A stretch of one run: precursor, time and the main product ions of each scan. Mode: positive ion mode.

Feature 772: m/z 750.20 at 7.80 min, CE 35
656.79 (23), 737.05 (100), 749.83 (41)

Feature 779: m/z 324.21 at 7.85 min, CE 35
212.23 (1), 213.11 (3), 268.10 (30), 269.22 (100), 270.23 (1), 283.78 (2),
307.10 (1)

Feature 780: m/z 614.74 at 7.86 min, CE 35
340.86 (24), 356.72 (24), 411.02 (100), 414.87 (46), 420.82 (11), 593.49 (87),
596.30 (36), 597.10 (45), 601.58 (47), 614.64 (60)

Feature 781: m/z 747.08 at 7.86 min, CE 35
596.34 (28), 659.06 (58), 728.35 (74), 729.16 (100), 729.88 (31)

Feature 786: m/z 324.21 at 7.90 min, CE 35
212.00 (4), 268.14 (100)

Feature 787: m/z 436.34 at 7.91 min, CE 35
148.96 (3), 275.03 (1), 279.03 (3), 390.96 (100), 391.71 (1), 395.40 (3),
399.93 (1), 417.69 (3), 436.53 (2)

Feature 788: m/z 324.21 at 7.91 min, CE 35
183.99 (1), 213.04 (2), 268.13 (33), 269.14 (100), 270.25 (1), 307.10 (4)

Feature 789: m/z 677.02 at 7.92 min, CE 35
596.89 (31), 611.08 (100), 617.16 (25), 628.37 (13), 635.56 (49), 640.87 (14),
663.20 (32), 667.44 (97), 668.04 (22), 668.75 (34)

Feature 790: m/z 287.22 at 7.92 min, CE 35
136.79 (16), 199.04 (34), 222.95 (16), 224.95 (67), 231.22 (19), 245.38 (26),
246.05 (30), 269.17 (100), 270.15 (36), 270.90 (17)

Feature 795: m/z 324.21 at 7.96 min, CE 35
212.08 (4), 268.12 (100)

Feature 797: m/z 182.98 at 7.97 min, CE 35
104.89 (1), 141.76 (100), 159.74 (2), 164.90 (2)

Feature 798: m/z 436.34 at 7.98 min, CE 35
296.99 (10), 371.11 (5), 382.79 (15), 390.37 (12), 391.39 (46), 392.17 (100),
394.43 (5), 395.79 (23), 419.24 (23), 420.19 (6)

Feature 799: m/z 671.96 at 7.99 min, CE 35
230.04 (19), 411.02 (29), 545.68 (88), 626.58 (77), 642.88 (26), 651.81 (100),
654.79 (60), 664.03 (31)

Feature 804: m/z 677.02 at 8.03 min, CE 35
552.74 (15), 579.40 (15), 615.74 (67), 617.97 (11), 620.76 (25), 646.58 (54),
647.78 (42), 658.56 (51), 659.20 (100)

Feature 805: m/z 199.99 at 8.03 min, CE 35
82.82 (4), 94.00 (2), 96.77 (3), 110.97 (1), 112.04 (2), 125.93 (1),
154.68 (2), 158.90 (100), 164.03 (2), 182.01 (4)

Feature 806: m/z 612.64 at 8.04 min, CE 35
409.03 (34), 487.51 (22), 547.65 (35), 556.44 (32), 565.90 (42), 566.76 (29),
568.90 (33), 588.22 (100), 588.91 (35), 612.26 (85)

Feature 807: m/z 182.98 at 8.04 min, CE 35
104.91 (2), 141.77 (100), 159.66 (2), 164.98 (2)

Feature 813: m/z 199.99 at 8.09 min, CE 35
95.91 (1), 97.91 (2), 111.85 (2), 114.04 (1), 154.05 (1), 158.85 (100),
176.51 (2), 181.84 (7)

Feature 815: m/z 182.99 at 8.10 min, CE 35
104.93 (1), 123.04 (1), 141.76 (100), 159.65 (2), 165.05 (2)

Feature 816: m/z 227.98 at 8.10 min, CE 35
83.96 (1), 96.51 (1), 186.80 (100), 193.20 (2), 204.49 (2), 209.19 (3),
209.96 (7)

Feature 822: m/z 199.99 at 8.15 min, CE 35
82.77 (2), 83.83 (1), 94.80 (1), 97.08 (1), 97.99 (2), 108.00 (2),
111.05 (1), 154.85 (2), 158.86 (100), 181.93 (7)

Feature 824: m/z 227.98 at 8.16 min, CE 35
121.08 (2), 171.19 (2), 183.48 (2), 186.81 (100), 199.23 (2), 206.34 (3),
209.16 (3), 210.16 (3), 211.08 (2), 211.99 (2)

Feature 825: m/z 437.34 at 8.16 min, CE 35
193.06 (4), 250.97 (4), 259.88 (6), 297.30 (7), 391.57 (51), 392.20 (100),
395.92 (6), 401.11 (4), 415.03 (11), 419.19 (9)

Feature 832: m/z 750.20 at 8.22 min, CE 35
609.32 (100), 734.46 (74)

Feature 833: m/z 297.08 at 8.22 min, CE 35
134.88 (1), 237.05 (1), 239.12 (1), 251.13 (1), 255.84 (4), 261.31 (2),
279.06 (7), 281.04 (100)

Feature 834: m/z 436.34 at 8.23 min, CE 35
148.95 (9), 239.15 (14), 280.14 (18), 377.03 (7), 378.24 (9), 391.87 (100),
392.51 (25), 395.65 (19), 419.01 (9), 436.18 (12)

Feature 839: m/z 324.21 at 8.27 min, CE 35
211.95 (2), 213.07 (3), 268.08 (28), 269.12 (100), 307.15 (3)

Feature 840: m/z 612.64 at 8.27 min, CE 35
223.40 (12), 278.94 (26), 532.66 (24), 566.92 (11), 591.91 (72), 596.35 (100)

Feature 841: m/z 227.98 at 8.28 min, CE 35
96.69 (1), 186.81 (100), 191.21 (2), 199.77 (1), 209.36 (3), 210.01 (2),
211.05 (1), 216.69 (1), 218.43 (2), 228.14 (1)

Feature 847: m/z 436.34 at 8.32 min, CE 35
140.04 (2), 148.94 (2), 279.01 (4), 346.93 (1), 360.94 (2), 378.35 (1),
390.90 (100), 391.62 (3), 407.83 (1), 435.98 (2)

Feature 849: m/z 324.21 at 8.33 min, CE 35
211.95 (2), 212.98 (2), 268.14 (28), 269.12 (100), 283.61 (2), 306.61 (2)

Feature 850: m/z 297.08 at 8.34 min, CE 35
191.22 (1), 255.58 (6), 259.18 (1), 278.52 (1), 279.12 (7), 280.98 (100),
287.93 (2)

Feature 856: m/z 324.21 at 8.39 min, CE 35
212.07 (3), 268.14 (100)

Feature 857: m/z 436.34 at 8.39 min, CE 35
148.98 (2), 345.92 (1), 390.91 (100), 391.71 (2), 417.61 (4), 419.43 (1),
426.86 (2), 436.43 (1)

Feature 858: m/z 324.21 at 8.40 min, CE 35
212.08 (3), 213.18 (5), 241.19 (2), 268.14 (27), 269.14 (100), 283.17 (1),
307.02 (2)

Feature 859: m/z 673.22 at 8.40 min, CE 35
519.05 (50), 654.84 (78), 673.48 (100)

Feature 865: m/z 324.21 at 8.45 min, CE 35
211.98 (3), 268.13 (100)

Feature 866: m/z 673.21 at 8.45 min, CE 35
555.36 (26), 585.28 (26), 594.69 (100), 629.72 (80), 631.91 (23), 652.78 (52),
655.40 (54)

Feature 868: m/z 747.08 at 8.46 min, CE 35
403.39 (15), 529.08 (65), 710.87 (20), 727.65 (100)

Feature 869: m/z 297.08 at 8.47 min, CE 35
213.09 (1), 239.14 (1), 255.60 (4), 258.93 (1), 261.38 (2), 278.52 (2),
279.28 (11), 281.05 (100)

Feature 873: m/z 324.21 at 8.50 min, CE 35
211.96 (3), 268.07 (100)

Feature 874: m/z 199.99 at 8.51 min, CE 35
82.84 (2), 93.95 (1), 95.95 (2), 97.98 (2), 110.98 (2), 111.96 (1),
153.93 (2), 158.82 (100), 181.99 (8), 194.18 (2)

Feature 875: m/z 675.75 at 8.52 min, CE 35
379.69 (85), 578.14 (39), 605.75 (37), 629.48 (73), 640.62 (100), 645.99 (36)

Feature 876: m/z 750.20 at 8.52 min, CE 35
731.02 (100)

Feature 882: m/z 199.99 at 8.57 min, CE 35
82.86 (2), 83.92 (2), 96.89 (2), 99.87 (1), 111.73 (2), 125.91 (1),
158.83 (100), 172.10 (2), 181.84 (6), 194.17 (4)

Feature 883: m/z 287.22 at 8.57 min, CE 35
131.15 (15), 199.07 (29), 215.17 (12), 222.78 (12), 224.78 (36), 241.41 (16),
245.40 (23), 259.01 (14), 269.11 (100), 270.98 (16)

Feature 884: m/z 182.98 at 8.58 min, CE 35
104.95 (2), 141.88 (100), 159.81 (2), 165.00 (2)

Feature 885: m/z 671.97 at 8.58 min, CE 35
304.79 (20), 411.20 (36), 599.63 (100), 625.69 (24), 635.72 (30)

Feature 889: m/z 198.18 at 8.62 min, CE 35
68.83 (53), 80.89 (57), 82.89 (96), 92.82 (43), 94.94 (48), 96.86 (100),
99.84 (33), 106.89 (60), 110.96 (42), 121.00 (36)

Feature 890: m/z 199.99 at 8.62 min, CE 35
71.94 (1), 80.90 (1), 83.10 (3), 83.99 (2), 110.92 (2), 122.01 (3),
158.80 (100), 176.67 (2), 181.42 (2), 182.03 (9)

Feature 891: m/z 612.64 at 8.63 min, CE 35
305.27 (54), 321.36 (47), 355.39 (59), 513.36 (100), 594.60 (93)

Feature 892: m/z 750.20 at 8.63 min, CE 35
675.61 (79), 708.68 (100)

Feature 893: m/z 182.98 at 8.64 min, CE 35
104.99 (3), 122.89 (1), 141.77 (100), 159.70 (1), 164.95 (3)

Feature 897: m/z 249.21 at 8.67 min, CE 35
100.96 (5), 114.87 (31), 116.93 (11), 123.00 (6), 172.94 (100), 174.91 (6),
193.03 (6), 207.68 (7), 220.85 (3), 231.02 (15)

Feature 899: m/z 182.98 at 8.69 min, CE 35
104.86 (2), 141.79 (100), 159.77 (2), 164.87 (2)

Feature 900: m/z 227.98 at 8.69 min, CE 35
182.11 (3), 186.94 (100), 191.18 (2), 198.08 (5), 200.06 (3), 210.05 (7),
211.02 (5), 211.80 (2), 216.75 (4), 222.50 (4)

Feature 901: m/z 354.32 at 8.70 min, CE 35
129.06 (3), 308.75 (2), 309.41 (3), 313.18 (100), 321.98 (2), 327.17 (2),
328.55 (2), 330.40 (10), 331.17 (43), 337.11 (2)

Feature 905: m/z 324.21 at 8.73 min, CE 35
212.12 (1), 213.09 (3), 268.17 (33), 269.22 (100), 270.24 (1), 297.27 (1),
307.01 (3)

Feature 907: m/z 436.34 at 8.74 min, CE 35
197.80 (2), 279.04 (3), 280.90 (3), 342.09 (1), 377.42 (2), 390.39 (9),
391.09 (100), 415.50 (3), 418.36 (2), 420.75 (2)

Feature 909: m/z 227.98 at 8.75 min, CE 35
73.66 (1), 122.87 (1), 143.05 (3), 171.00 (1), 181.13 (2), 186.91 (100),
193.19 (1), 198.21 (6), 200.02 (2), 210.10 (6)

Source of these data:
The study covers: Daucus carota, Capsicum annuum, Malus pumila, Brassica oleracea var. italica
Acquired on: LTQ-FT (Thermo Fisher Scientific)
Run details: isolate: KDRI2022_SE62_KP013; organism: Spinacia oleracea; tissue: shoot
Title: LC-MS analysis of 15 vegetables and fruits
